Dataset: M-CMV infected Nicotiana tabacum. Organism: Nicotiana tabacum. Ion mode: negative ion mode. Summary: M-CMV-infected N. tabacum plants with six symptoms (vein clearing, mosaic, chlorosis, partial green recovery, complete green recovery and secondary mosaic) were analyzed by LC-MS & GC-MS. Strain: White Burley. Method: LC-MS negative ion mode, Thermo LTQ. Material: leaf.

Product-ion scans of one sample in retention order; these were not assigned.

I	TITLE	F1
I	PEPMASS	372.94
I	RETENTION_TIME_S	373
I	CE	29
	255.23=0.04
	331.40=0.05
	341.26=1.00
	342.37=0.07
	354.54=0.10
	355.46=0.07
	356.35=0.03
	359.35=0.30
	360.45=0.04

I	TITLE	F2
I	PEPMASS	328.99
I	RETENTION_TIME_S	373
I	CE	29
	164.95=0.04
	167.19=0.02
	229.23=0.03
	255.26=0.05
	256.04=0.02
	259.26=0.02
	284.18=0.02
	285.28=0.09
	293.37=0.04
	296.42=0.05
	297.35=0.04
	302.64=0.03
	305.17=0.03
	310.54=0.14
	311.30=1.00
	312.33=0.23

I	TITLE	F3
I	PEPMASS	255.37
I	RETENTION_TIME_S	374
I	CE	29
	237.24=0.09
	238.33=0.02
	255.32=1.00

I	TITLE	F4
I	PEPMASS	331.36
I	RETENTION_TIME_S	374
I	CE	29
	313.26=1.00
	314.26=0.23
	331.29=0.25

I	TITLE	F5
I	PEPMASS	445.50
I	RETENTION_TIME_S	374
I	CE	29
	190.89=0.14
	295.28=0.05
	313.22=1.00
	314.23=0.22
	331.28=0.19
	332.28=0.04
	415.35=0.39
	416.35=0.14
	427.49=0.13
	428.46=0.04

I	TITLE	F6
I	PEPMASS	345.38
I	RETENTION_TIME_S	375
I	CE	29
	313.36=1.00
	314.35=0.23
	331.29=0.28
	332.33=0.08

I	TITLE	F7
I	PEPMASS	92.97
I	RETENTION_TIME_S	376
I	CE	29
	62.03=0.01
	72.89=0.01
	92.81=1.00

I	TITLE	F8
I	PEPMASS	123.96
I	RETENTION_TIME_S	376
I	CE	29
	59.89=0.08
	61.69=0.32
	68.93=0.01
	79.10=0.08
	79.80=0.20
	80.90=0.02
	90.88=0.17
	103.79=0.04
	104.92=0.12
	106.13=0.02
	123.77=1.00

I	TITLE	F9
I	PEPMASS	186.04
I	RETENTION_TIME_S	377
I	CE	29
	90.75=0.21
	91.89=0.26
	92.88=0.16
	115.78=0.13
	116.95=0.10
	121.81=0.13
	122.98=0.18
	123.81=0.41
	124.96=0.44
	134.91=0.14
	139.96=0.09
	140.85=0.19
	141.82=0.10
	145.94=0.13
	146.99=0.48
	148.07=0.53
	148.91=0.12
	153.91=0.09
	154.89=0.10
	165.84=0.40
	166.94=1.00
	168.01=0.68

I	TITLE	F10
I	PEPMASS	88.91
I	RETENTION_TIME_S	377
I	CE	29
	87.82=0.14
	88.84=1.00

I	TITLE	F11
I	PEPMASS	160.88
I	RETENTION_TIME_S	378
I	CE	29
	58.82=0.09
	70.68=0.08
	72.76=0.21
	82.66=0.11
	84.72=0.10
	86.64=0.06
	88.80=0.20
	96.87=0.22
	98.78=0.06
	100.92=0.21
	102.91=0.03
	112.65=0.13
	114.84=0.09
	115.87=0.07
	116.87=1.00
	128.93=0.03
	129.86=0.15
	130.78=0.58
	132.75=0.42
	141.86=0.03
	143.01=0.13
	160.96=0.18

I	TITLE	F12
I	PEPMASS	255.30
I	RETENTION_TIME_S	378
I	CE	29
	116.03=0.01
	126.09=0.01
	139.17=0.01
	161.01=0.01
	162.03=0.01
	171.01=0.03
	194.24=0.01
	195.22=0.01
	210.15=0.03
	211.04=0.09
	212.21=0.05
	212.91=0.01
	223.21=0.04
	225.12=0.02
	226.32=0.04
	228.60=0.01
	235.64=0.04
	237.24=0.34
	238.20=0.05
	239.27=0.02
	241.03=0.03
	255.17=1.00

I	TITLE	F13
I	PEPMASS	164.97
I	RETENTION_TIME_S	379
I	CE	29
	60.74=0.09
	73.84=0.16
	74.83=0.11
	75.78=0.08
	83.79=0.09
	86.84=0.18
	92.92=0.20
	100.93=0.22
	101.76=0.17
	102.84=0.09
	118.89=0.10
	119.78=0.10
	120.87=1.00
	121.83=0.18
	131.85=0.14
	132.90=0.50
	135.94=0.27
	136.99=0.67
	146.95=0.43
	148.93=0.69
	149.96=0.11
	165.00=0.47

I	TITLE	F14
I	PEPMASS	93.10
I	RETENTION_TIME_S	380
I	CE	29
	72.89=0.01
	92.80=1.00

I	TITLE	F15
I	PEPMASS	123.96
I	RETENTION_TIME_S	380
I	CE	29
	59.76=0.11
	60.89=0.12
	61.77=0.72
	79.14=0.18
	79.78=0.67
	90.94=0.10
	91.74=0.06
	92.91=0.05
	103.92=0.07
	104.90=0.32
	105.77=0.05
	123.91=1.00

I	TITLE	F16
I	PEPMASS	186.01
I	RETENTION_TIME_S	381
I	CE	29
	89.86=0.11
	90.84=0.21
	91.79=0.28
	92.87=0.25
	110.54=0.10
	115.87=0.18
	116.85=0.15
	121.93=0.10
	122.98=0.19
	123.89=0.44
	124.96=0.43
	140.92=0.30
	141.96=0.13
	146.12=0.15
	146.89=0.51
	147.96=0.43
	148.88=0.17
	154.87=0.10
	155.92=0.07
	165.90=0.41
	166.88=1.00
	168.01=0.45

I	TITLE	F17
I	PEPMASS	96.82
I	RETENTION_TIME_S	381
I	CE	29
	52.69=0.02
	78.88=0.01
	96.72=1.00

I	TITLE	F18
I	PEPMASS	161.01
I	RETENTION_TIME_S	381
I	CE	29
	58.70=0.17
	70.63=0.04
	72.75=0.24
	82.92=0.12
	84.84=0.09
	86.74=0.05
	88.72=0.24
	96.83=0.26
	98.84=0.09
	100.85=0.26
	102.87=0.03
	112.91=0.24
	114.70=0.09
	116.71=1.00
	120.82=0.07
	124.77=0.03
	128.61=0.05
	130.14=0.19
	130.77=0.50
	132.77=0.46
	142.95=0.17
	161.03=0.17

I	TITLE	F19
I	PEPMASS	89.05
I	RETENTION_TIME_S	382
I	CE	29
	74.89=0.01
	88.84=1.00

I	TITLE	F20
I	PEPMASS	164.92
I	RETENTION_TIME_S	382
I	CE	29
	60.79=0.09
	73.74=0.20
	74.84=0.11
	83.78=0.08
	86.87=0.21
	92.82=0.28
	99.96=0.13
	100.79=0.35
	101.82=0.24
	102.85=0.12
	117.81=0.12
	118.91=0.11
	120.06=0.24
	120.93=0.42
	121.94=0.10
	131.88=0.13
	132.84=0.45
	136.06=0.29
	136.92=1.00
	146.95=0.31
	148.89=0.69
	164.96=0.34

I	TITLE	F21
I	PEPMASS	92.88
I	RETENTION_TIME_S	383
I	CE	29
	91.85=0.12
	92.82=1.00

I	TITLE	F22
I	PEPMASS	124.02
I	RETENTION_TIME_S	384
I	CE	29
	59.69=0.04
	60.77=0.03
	61.70=1.00
	79.13=0.24
	79.78=0.58
	90.66=0.05
	91.91=0.05
	92.76=0.03
	103.80=0.08
	104.92=0.24
	105.97=0.04
	123.86=0.43

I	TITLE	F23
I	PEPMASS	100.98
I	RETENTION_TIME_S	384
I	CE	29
	54.95=0.01
	56.75=0.01
	70.88=0.01
	81.83=0.01
	100.72=1.00

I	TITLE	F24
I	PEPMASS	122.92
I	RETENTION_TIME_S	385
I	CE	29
	59.79=0.04
	77.79=0.05
	78.91=0.02
	90.86=0.02
	91.79=0.02
	92.88=0.01
	103.98=0.06
	104.81=0.03
	122.88=1.00

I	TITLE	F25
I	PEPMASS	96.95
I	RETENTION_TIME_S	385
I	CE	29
	52.72=0.02
	96.65=1.00

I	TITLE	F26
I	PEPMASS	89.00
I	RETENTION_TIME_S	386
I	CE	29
	58.91=0.01
	88.78=1.00

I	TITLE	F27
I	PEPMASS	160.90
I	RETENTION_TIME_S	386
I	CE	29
	58.68=0.12
	70.88=0.03
	72.79=0.23
	82.71=0.09
	84.92=0.08
	86.81=0.04
	88.77=0.17
	96.82=0.13
	98.76=0.07
	100.82=0.31
	102.83=0.04
	112.85=0.20
	114.87=0.11
	116.64=1.00
	117.79=0.03
	128.96=0.05
	130.00=0.12
	130.88=0.66
	132.71=0.50
	142.00=0.05
	142.98=0.17
	160.83=0.23

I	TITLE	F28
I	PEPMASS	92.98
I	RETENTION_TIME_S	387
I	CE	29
	72.62=0.01
	73.77=0.02
	92.73=1.00

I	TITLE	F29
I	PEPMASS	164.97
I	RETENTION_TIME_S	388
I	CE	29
	60.68=0.10
	73.74=0.33
	74.71=0.18
	83.89=0.09
	86.59=0.10
	92.88=0.21
	99.83=0.10
	100.96=0.30
	101.89=0.56
	102.92=0.28
	117.85=0.12
	120.88=0.71
	131.90=0.16
	132.92=0.37
	133.91=0.10
	135.05=0.10
	135.97=0.23
	136.76=1.00
	146.98=0.36
	148.79=0.77
	150.01=0.09
	165.01=0.35

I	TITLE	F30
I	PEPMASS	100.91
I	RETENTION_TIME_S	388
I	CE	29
	56.03=0.01
	72.92=0.01
	81.72=0.01
	100.72=1.00

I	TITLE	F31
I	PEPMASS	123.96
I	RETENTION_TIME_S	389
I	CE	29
	59.86=0.03
	61.57=1.00
	78.92=0.09
	79.62=0.72
	91.93=0.11
	92.78=0.04
	103.87=0.10
	104.86=0.34
	105.84=0.06
	123.86=0.33

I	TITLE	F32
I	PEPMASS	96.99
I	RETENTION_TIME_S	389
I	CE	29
	52.73=0.03
	96.93=1.00

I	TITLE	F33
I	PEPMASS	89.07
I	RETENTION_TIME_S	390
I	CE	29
	74.91=0.01
	88.79=1.00

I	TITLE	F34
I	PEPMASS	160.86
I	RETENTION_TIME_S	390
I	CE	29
	58.67=0.20
	72.84=0.30
	82.78=0.08
	84.77=0.07
	86.80=0.08
	88.80=0.16
	96.78=0.19
	98.75=0.10
	100.75=0.65
	102.76=0.04
	112.88=0.22
	114.73=0.15
	116.69=1.00
	117.87=0.04
	120.82=0.07
	124.76=0.05
	130.11=0.30
	130.89=0.75
	132.39=0.26
	133.00=0.51
	142.90=0.23
	160.86=0.29

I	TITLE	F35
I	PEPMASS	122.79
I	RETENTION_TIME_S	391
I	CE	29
	58.80=0.02
	59.74=0.03
	77.75=0.08
	103.91=0.03
	104.91=0.05
	122.89=1.00

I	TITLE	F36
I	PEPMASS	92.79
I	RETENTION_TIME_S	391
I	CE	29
	91.83=0.16
	92.87=1.00

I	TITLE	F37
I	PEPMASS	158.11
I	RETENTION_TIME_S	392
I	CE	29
	96.86=0.01
	112.98=0.02
	113.89=0.01
	114.84=0.01
	138.90=0.01
	139.89=0.01
	140.93=0.01
	158.06=1.00

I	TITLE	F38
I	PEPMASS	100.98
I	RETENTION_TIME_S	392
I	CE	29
	55.08=0.01
	72.93=0.01
	74.08=0.01
	81.75=0.01
	100.74=1.00

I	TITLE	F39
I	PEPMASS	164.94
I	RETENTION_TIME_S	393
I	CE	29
	59.85=0.09
	73.86=0.27
	74.89=0.23
	75.80=0.08
	86.82=0.10
	92.91=0.16
	101.02=0.23
	101.89=0.94
	102.73=0.16
	117.91=0.09
	118.87=0.11
	119.91=0.14
	120.82=0.70
	132.00=0.22
	132.90=0.38
	133.83=0.20
	135.81=0.34
	136.92=1.00
	145.93=0.17
	146.91=0.37
	149.01=0.62
	164.84=0.50

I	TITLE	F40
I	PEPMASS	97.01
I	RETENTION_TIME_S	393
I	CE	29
	52.60=0.03
	96.74=1.00

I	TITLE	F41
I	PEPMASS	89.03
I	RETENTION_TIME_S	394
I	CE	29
	75.88=0.01
	88.70=1.00

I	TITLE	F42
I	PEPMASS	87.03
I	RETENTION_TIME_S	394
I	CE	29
	85.84=0.13
	86.71=1.00

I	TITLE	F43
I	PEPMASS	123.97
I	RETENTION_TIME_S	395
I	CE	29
	59.81=0.03
	61.80=1.00
	79.25=0.29
	79.87=0.56
	91.70=0.08
	92.89=0.07
	103.84=0.13
	104.85=0.26
	105.84=0.04
	123.88=0.42

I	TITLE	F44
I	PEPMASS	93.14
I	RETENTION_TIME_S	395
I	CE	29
	63.89=0.01
	92.83=1.00

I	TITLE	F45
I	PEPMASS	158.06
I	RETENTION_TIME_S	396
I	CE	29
	111.82=0.01
	112.87=0.02
	114.14=0.01
	128.87=0.01
	138.99=0.02
	158.08=1.00

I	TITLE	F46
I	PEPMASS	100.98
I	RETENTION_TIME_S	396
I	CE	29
	72.72=0.01
	81.80=0.01
	100.85=1.00

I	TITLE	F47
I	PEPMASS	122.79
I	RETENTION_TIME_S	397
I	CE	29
	58.82=0.04
	59.79=0.04
	77.79=0.08
	90.86=0.02
	93.22=0.04
	93.95=0.03
	103.85=0.10
	104.93=0.09
	122.91=1.00

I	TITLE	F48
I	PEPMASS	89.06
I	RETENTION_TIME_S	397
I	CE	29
	87.91=0.08
	88.75=1.00

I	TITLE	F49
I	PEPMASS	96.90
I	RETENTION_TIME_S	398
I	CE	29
	52.63=0.03
	96.66=1.00

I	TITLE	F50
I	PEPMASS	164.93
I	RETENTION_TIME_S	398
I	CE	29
	59.87=0.09
	73.82=0.34
	74.75=0.14
	86.82=0.11
	92.76=0.17
	101.04=0.38
	101.93=0.75
	102.92=0.43
	117.88=0.10
	119.90=0.22
	120.96=0.62
	131.89=0.18
	132.90=0.40
	133.79=0.17
	135.07=0.13
	135.83=0.27
	136.95=1.00
	145.94=0.15
	146.85=0.38
	148.27=0.13
	148.97=0.64
	164.87=0.37

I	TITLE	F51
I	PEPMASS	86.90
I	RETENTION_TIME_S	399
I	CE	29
	85.87=0.16
	86.78=1.00

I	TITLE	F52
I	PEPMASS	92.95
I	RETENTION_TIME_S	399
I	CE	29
	91.79=0.17
	92.78=1.00

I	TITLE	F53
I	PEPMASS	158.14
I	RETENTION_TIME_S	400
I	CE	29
	112.80=0.02
	138.89=0.02
	141.07=0.01
	157.99=1.00

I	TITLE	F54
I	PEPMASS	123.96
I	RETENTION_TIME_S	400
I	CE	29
	59.67=0.03
	61.67=1.00
	79.55=0.82
	90.81=0.03
	91.91=0.05
	92.86=0.04
	103.73=0.07
	104.70=0.16
	105.83=0.05
	123.77=0.38

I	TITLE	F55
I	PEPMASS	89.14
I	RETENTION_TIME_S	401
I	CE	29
	74.88=0.01
	88.79=1.00

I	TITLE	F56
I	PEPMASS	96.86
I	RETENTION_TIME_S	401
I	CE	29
	52.57=0.03
	96.74=1.00

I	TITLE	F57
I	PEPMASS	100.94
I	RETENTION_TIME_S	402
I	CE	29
	72.84=0.01
	81.83=0.02
	100.78=1.00

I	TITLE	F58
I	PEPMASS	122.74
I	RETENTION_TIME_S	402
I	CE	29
	59.80=0.05
	77.82=0.05
	93.82=0.03
	103.99=0.09
	104.89=0.06
	122.90=1.00

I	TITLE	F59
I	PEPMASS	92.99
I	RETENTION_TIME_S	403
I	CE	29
	59.77=0.01
	60.82=0.01
	70.95=0.01
	73.93=0.01
	92.76=1.00

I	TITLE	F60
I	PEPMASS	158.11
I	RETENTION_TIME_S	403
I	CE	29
	112.93=0.02
	138.98=0.02
	140.92=0.01
	158.00=1.00
